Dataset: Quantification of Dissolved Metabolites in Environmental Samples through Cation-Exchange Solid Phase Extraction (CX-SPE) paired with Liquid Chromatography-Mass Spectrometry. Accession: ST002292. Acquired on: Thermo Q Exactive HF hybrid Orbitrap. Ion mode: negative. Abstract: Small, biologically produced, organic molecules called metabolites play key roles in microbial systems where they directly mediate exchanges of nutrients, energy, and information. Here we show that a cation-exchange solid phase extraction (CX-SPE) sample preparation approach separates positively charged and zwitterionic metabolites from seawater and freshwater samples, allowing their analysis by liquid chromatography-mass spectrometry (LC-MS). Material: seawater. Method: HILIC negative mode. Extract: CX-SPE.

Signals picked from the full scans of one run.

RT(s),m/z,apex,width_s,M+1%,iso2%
92,279.034,2.5e5,7,-,-
92,243.103,2.5e5,10,-,-
92,209.097,2.2e5,9,-,-
92,279.103,1.7e5,6,-,-
92,215.108,1.6e5,6,-,-
92,275.093,1.4e5,15,-,-
92,251.108,1.3e5,6,-,-
92,229.123,1.3e5,8,-,-
92,315.070,1.2e5,10,-,-
92,261.114,1.2e5,24,-,-
92,297.078,1.0e5,8,-,-
92,287.129,9.7e4,10,-,-
92,115.039,9.6e4,17,-,-
92,315.034,9.1e4,6,-,-
92,261.077,8.7e4,10,-,-
92,329.086,7.3e4,7,-,-
92,229.145,6.7e4,7,-,-
92,317.161,6.4e4,5,-,-
93,213.150,3.0e5,7,-,-
93,173.118,2.6e5,6,-,-
93,193.050,2.5e5,9,-,-
93,217.087,1.7e5,6,-,-
93,271.098,1.4e5,9,-,-
93,217.123,1.3e5,8,-,-
93,164.035,1.2e5,8,-,-
93,165.077,1.1e5,3,-,-
93,142.040,9.4e4,8,-,-
93,162.982,6.1e4,8,-,-
93,204.088,5.6e4,6,-,-
94,61.116,2.8e5,17,-,-
94,301.054,1.8e5,7,-,-
94,61.017,1.6e5,7,-,-
94,201.149,1.1e5,6,-,-
94,303.034,9.5e4,5,-,-
94,225.091,9.3e4,6,-,-
94,136.991,6.8e4,67,-,-
95,270.045,3.0e5,7,-,-
95,199.134,1.7e5,10,-,-
95,227.216,1.6e5,8,-,-
95,248.024,1.5e5,6,-,-
95,135.056,1.4e5,11,-,-
95,197.020,1.4e5,11,-,-
95,329.013,1.0e5,5,-,-
95,149.060,1.0e5,5,-,-
95,152.071,8.1e4,8,-,-
96,221.082,3.5e5,5,-,-
96,138.019,3.2e5,10,-,-
96,267.067,2.6e5,7,-,-
96,63.961,1.7e5,7,-,-
96,233.118,1.6e5,9,-,-
96,259.098,1.4e5,18,-,-
96,235.122,1.3e5,109,-,-
96,179.071,1.3e5,10,-,-
96,249.970,1.3e5,89,-,-
96,121.065,1.3e5,9,-,-
96,245.119,1.2e5,18,-,-
96,189.092,1.1e5,12,-,-
96,107.037,1.0e5,9,-,-
96,184.109,8.3e4,33,-,-
97,336.328,3.4e5,127,-,-
97,283.639,3.2e5,13,-,-
97,180.938,3.1e5,6,-,-
97,211.277,3.0e5,10,-,-
97,212.878,2.8e5,11,-,-
97,246.057,2.5e5,109,-,-
97,229.087,2.1e5,7,-,-
97,283.629,2.1e5,14,-,-
97,203.108,1.9e5,10,-,-
97,215.165,1.9e5,8,-,-
97,252.067,1.8e5,8,-,-
97,201.023,1.7e5,6,-,-
97,247.098,1.5e5,19,-,-
97,210.004,1.5e5,8,-,-
97,211.067,1.3e5,7,-,-
97,91.980,1.2e5,10,-,-
97,317.140,1.2e5,8,-,-
97,473.284,1.1e5,9,-,-
97,191.107,1.1e5,9,-,-
97,233.082,1.1e5,11,-,-
97,169.052,7.5e4,37,-,-
98,150.067,3.5e5,23,-,-
98,163.014,2.7e5,8,-,-
98,92.049,2.7e5,8,-,-
98,89.013,1.9e5,10,-,-
98,208.061,1.5e5,14,-,-
98,203.071,1.4e5,8,-,-
98,201.113,1.3e5,11,-,-
98,215.081,1.3e5,11,-,-
98,226.108,1.3e5,110,-,-
98,243.070,1.3e5,5,-,-
98,61.027,1.2e5,18,-,-
98,146.097,1.1e5,9,-,-
98,206.163,1.1e5,16,-,-
98,199.043,1.1e5,5,-,-
98,133.984,1.1e5,6,-,-
98,269.119,1.0e5,10,-,-
98,282.098,9.9e4,6,-,-
98,164.082,9.8e4,12,-,-
98,115.003,8.1e4,15,-,-
99,93.008,3.4e5,5,-,-
99,107.024,3.3e5,7,-,-
99,95.024,3.2e5,17,-,-
99,99.019,3.2e5,5,-,-
99,125.994,3.1e5,8,-,-
99,148.112,3.0e5,9,-,-
99,108.056,2.6e5,17,-,-
99,108.020,2.5e5,7,-,-
99,97.040,2.4e5,7,-,-
99,69.008,2.4e5,10,-,-
99,198.078,2.4e5,16,-,-
99,162.067,2.2e5,12,-,-
99,184.062,2.0e5,11,-,-
99,67.029,1.9e5,16,-,-
99,135.035,1.9e5,11,-,-
99,213.964,1.8e5,4,-,-
99,137.035,1.8e5,7,-,-
99,381.204,1.5e5,17,-,-
99,133.040,1.5e5,22,-,-
99,113.035,1.1e5,17,-,-
99,156.066,8.7e4,20,-,-
99,205.051,7.8e4,12,-,-
100,253.051,2.2e5,6,-,-
100,227.211,1.7e5,6,-,-
100,227.129,1.6e5,10,-,-
100,183.012,1.5e5,10,-,-
100,339.201,1.0e5,21,-,-
101,215.997,2.1e5,6,-,-
101,61.017,2.0e5,5,-,-
101,83.995,1.8e5,8,-,-
101,122.024,1.3e5,8,-,-
101,239.072,1.3e5,6,-,-
101,218.009,1.2e5,7,-,-
101,167.107,1.0e5,8,-,-
101,271.037,9.8e4,4,-,-
101,227.108,8.8e4,8,-,-
102,228.070,3.4e5,13,-,-
102,116.933,2.3e5,124,-,-
102,153.037,2.2e5,6,-,-
102,219.102,1.6e5,13,-,-
102,160.051,1.3e5,15,-,-
102,177.055,1.2e5,15,-,-
102,238.128,9.5e4,8,-,-
102,191.001,8.7e4,7,-,-
102,141.091,7.4e4,4,-,-
102,137.046,5.6e4,12,-,-
103,284.268,3.3e5,132,-,-
103,185.118,3.1e5,11,-,-
103,167.053,2.3e5,29,-,-
103,239.997,1.9e5,5,-,-
103,180.066,1.7e5,11,-,-
103,259.119,1.4e5,12,-,-
103,175.076,1.2e5,14,-,-
103,227.071,9.8e4,9,-,-
103,225.077,7.8e4,10,-,-
103,139.076,7.1e4,18,-,-
103,328.156,6.3e4,10,-,-
103,251.072,2.5e5,8,-,-
103,156.996,2.1e5,8,-,-
103,163.076,2.1e5,19,-,-
103,228.160,9.2e4,5,-,-
103,187.076,7.9e4,4,-,-
103,119.034,6.5e4,13,-,-
103,128.034,5.2e4,17,-,-
104,116.024,2.6e5,10,-,-
104,172.062,2.4e5,16,-,-
104,119.024,1.5e5,16,-,-
104,202.074,1.4e5,5,-,-
104,228.089,1.3e5,8,-,-
104,210.078,1.3e5,21,-,-
104,225.089,1.3e5,8,-,-
104,216.089,1.2e5,6,-,-
104,203.093,1.0e5,14,-,-
104,142.040,1.0e5,17,-,-
104,237.089,9.2e4,10,-,-
104,84.027,9.0e4,13,-,-
104,148.062,8.7e4,16,-,-
104,191.094,8.3e4,11,-,-
104,146.054,7.5e4,9,-,-
104,204.089,7.4e4,16,-,-
104,123.019,7.3e4,9,-,-
104,195.029,7.1e4,5,-,-
104,195.066,7.0e4,11,-,-
104,166.957,6.2e4,14,-,-
104,99.055,6.2e4,15,-,-
105,242.176,2.9e5,9,-,-
105,122.035,2.9e5,7,-,-
105,146.072,2.5e5,17,-,-
105,144.056,2.2e5,10,-,-
105,257.972,1.8e5,6,-,-
105,167.035,1.4e5,6,-,-
105,165.078,9.7e4,15,-,-
105,170.028,8.6e4,15,-,-
105,199.061,8.4e4,17,-,-
105,201.149,7.3e4,6,-,-
105,122.071,5.9e4,16,-,-
105,248.093,5.7e4,6,-,-
105,97.065,5.7e4,13,-,-
105,208.007,5.2e4,4,-,-
105,227.997,5.2e4,4,-,-
106,205.087,3.6e5,9,-,-
106,225.056,2.2e5,10,-,-
106,168.102,1.3e5,6,-,-
106,192.103,1.2e5,7,-,-
106,189.055,9.9e4,6,-,-
106,107.049,8.4e4,11,-,-
106,181.044,7.0e4,4,-,-
106,200.173,6.5e4,9,-,-
106,223.098,5.4e4,5,-,-
106,94.004,5.2e4,7,-,-
107,151.039,2.3e5,6,-,-
107,161.060,8.4e4,17,-,-
107,110.996,7.3e4,5,-,-
107,164.035,6.5e4,13,-,-
107,189.113,6.4e4,8,-,-
107,263.093,5.1e4,5,-,-
108,213.113,1.1e5,9,-,-
108,210.023,9.3e4,7,-,-
108,191.035,7.9e4,7,-,-
108,145.123,6.2e4,8,-,-
108,184.109,6.1e4,15,-,-
108,229.109,5.5e4,7,-,-
108,281.249,5.0e4,11,-,-
108,129.030,4.0e4,6,-,-
109,122.035,3.1e5,4,-,-
109,160.911,1.4e5,6,-,-
109,194.046,1.1e5,13,-,-
109,272.019,1.0e5,11,-,-
109,155.107,9.8e4,13,-,-
109,226.995,9.4e4,14,-,-
109,141.055,8.5e4,8,-,-
109,227.207,7.0e4,6,-,-
109,151.076,6.8e4,18,-,-
109,139.050,6.8e4,7,-,-
109,112.039,6.7e4,12,-,-
109,164.071,6.4e4,13,-,-
109,148.040,5.4e4,7,-,-
109,420.171,5.4e4,10,-,-
109,226.017,4.7e4,5,-,-
109,198.861,4.5e4,7,-,-
109,210.008,4.3e4,6,-,-
109,263.129,4.2e4,6,-,-
110,242.013,3.3e5,6,-,-
110,66.009,2.7e5,5,-,-
110,138.066,2.2e5,7,-,-
110,123.067,2.1e5,5,-,-
110,96.056,2.1e5,17,-,-
110,182.991,2.0e5,6,-,-
110,134.071,1.5e5,7,-,-
110,187.040,1.4e5,7,-,-
110,104.024,1.2e5,7,-,-
110,172.025,9.7e4,5,-,-
110,94.040,6.9e4,10,-,-
110,127.014,6.8e4,7,-,-
110,229.087,6.6e4,6,-,-
110,181.025,6.2e4,7,-,-
110,96.969,5.3e4,12,-,-
110,312.012,5.2e4,7,-,-
110,233.155,4.3e4,6,-,-
110,93.045,4.3e4,7,-,-
111,104.993,3.4e5,9,-,-
111,167.997,3.3e5,7,-,-
111,158.911,1.2e5,7,-,-
111,238.018,1.1e5,7,-,-
111,213.016,9.3e4,9,-,-
111,229.063,8.1e4,15,-,-
111,265.148,7.7e4,14,-,-
111,221.155,5.0e4,11,-,-
111,343.963,4.9e4,6,-,-
112,185.027,2.4e5,8,-,-
112,232.968,2.1e5,7,-,-
112,207.012,7.8e4,4,-,-
112,229.156,7.6e4,7,-,-
112,202.977,5.8e4,6,-,-
113,61.003,1.4e5,14,-,-
113,182.046,1.3e5,10,-,-
113,234.966,1.1e5,7,-,-
113,189.022,7.0e4,4,-,-
113,243.088,7.0e4,6,-,-
113,169.032,5.9e4,5,-,-
114,189.030,1.4e5,6,-,-
114,85.003,7.1e4,8,-,-
114,300.171,4.3e4,7,-,-
114,88.003,4.1e4,10,-,-
115,191.071,2.2e5,17,-,-
115,185.064,1.9e5,5,-,-
115,215.093,1.4e5,10,-,-
115,148.966,1.0e5,5,-,-
115,248.055,8.7e4,16,-,-
115,165.030,8.0e4,9,-,-
115,68.995,6.3e4,4,-,-
115,123.044,6.3e4,4,-,-
115,117.019,6.2e4,12,-,-
115,172.106,6.2e4,11,-,-
115,289.044,5.8e4,6,-,-
115,421.170,5.4e4,7,-,-
115,378.146,5.3e4,11,-,-
115,137.060,5.2e4,6,-,-
115,164.961,1.6e5,6,-,-
115,152.071,6.6e4,6,-,-
115,241.108,5.5e4,13,-,-
115,117.928,4.5e4,5,-,-
116,117.091,2.9e5,7,-,-
116,190.014,2.5e5,5,-,-
116,187.133,2.5e5,6,-,-
116,143.009,1.8e5,6,-,-
116,154.087,1.8e5,61,-,-
116,175.097,1.6e5,8,-,-
116,251.995,1.4e5,4,-,-
116,140.025,6.2e4,4,-,-
117,159.067,3.6e5,6,-,-
117,277.054,2.7e5,7,-,-
117,146.024,2.5e5,8,-,-
117,116.024,2.4e5,7,-,-
117,162.078,1.5e5,4,-,-
117,173.046,1.2e5,5,-,-
118,221.023,3.0e5,6,-,-
119,111.055,3.6e5,11,-,-
119,87.008,3.4e5,167,-,-
119,122.035,3.4e5,8,-,-
119,146.072,3.0e5,13,-,-
119,96.056,2.9e5,13,-,-
119,108.056,2.6e5,9,-,-
119,66.009,2.6e5,13,-,-
119,89.013,2.5e5,8,-,-
119,193.050,2.2e5,6,-,-
119,93.008,2.1e5,6,-,-
119,148.952,1.9e5,224,-,-
119,198.078,1.9e5,10,-,-
119,108.019,1.5e5,11,-,-
119,174.078,1.3e5,14,-,-
119,160.051,1.2e5,15,-,-
119,119.024,1.2e5,10,-,-
119,388.051,1.2e5,7,-,-
120,148.070,2.7e5,7,-,-
120,297.019,2.2e5,6,-,-
120,111.019,1.7e5,9,-,-
120,260.982,1.6e5,8,-,-
120,203.006,1.4e5,5,-,-
120,132.867,1.3e5,9,-,-
120,155.071,1.3e5,11,-,-
120,74.024,1.2e5,13,-,-
120,92.026,1.1e5,6,-,-
121,715.142,3.4e5,6,-,-
121,306.075,2.7e5,6,-,-
121,238.108,2.6e5,156,-,-
121,61.017,2.2e5,4,-,-
121,130.991,2.2e5,8,-,-
121,237.077,1.9e5,7,-,-
121,234.978,1.7e5,8,-,-
121,169.834,1.7e5,5,-,-
121,89.023,1.6e5,8,-,-
121,78.966,1.5e5,21,-,-
121,239.140,1.5e5,9,-,-
121,212.945,1.4e5,8,-,-
121,101.023,1.4e5,9,-,-
121,61.027,1.3e5,16,-,-
121,167.836,1.2e5,9,-,-
122,172.062,2.5e5,8,-,-
122,175.062,2.3e5,14,-,-
122,138.066,2.2e5,13,-,-
122,177.077,2.0e5,13,-,-
122,162.067,2.0e5,13,-,-
122,282.990,1.7e5,6,-,-
122,161.046,1.7e5,9,-,-
122,129.055,1.6e5,8,-,-
122,107.037,1.5e5,8,-,-
122,152.046,1.3e5,9,-,-
122,61.036,1.3e5,8,-,-
122,64.000,1.0e5,17,-,-
122,141.091,9.4e4,13,-,-
123,180.033,3.6e5,6,-,-
123,184.062,1.6e5,24,-,-
124,187.097,2.2e5,10,-,-
124,251.969,2.1e5,9,-,-
125,172.991,2.7e5,6,-,-
125,186.113,2.3e5,7,-,-
126,181.025,1.4e5,6,-,-
126,171.012,1.2e5,5,-,-
126,131.975,9.8e4,5,-,-
126,164.035,8.3e4,40,-,-
126,185.118,6.9e4,8,-,-
127,228.033,3.3e5,8,-,-
127,226.010,2.9e5,6,-,-
127,131.070,2.5e5,7,-,-
127,133.065,1.8e5,7,-,-
127,304.065,1.7e5,6,-,-
127,227.093,1.3e5,15,-,-
127,203.093,1.2e5,14,-,-
127,214.145,1.2e5,8,-,-
127,104.024,1.1e5,9,-,-
127,216.089,8.9e4,17,-,-
127,101.035,4.8e4,8,-,-
128,143.009,1.5e5,7,-,-
128,168.103,1.3e5,8,-,-
128,254.013,7.1e4,5,-,-
128,107.049,4.7e4,5,-,-
128,128.993,4.3e4,5,-,-
129,196.025,1.7e5,9,-,-
129,396.080,1.4e5,3,-,-
129,155.960,1.2e5,10,-,-
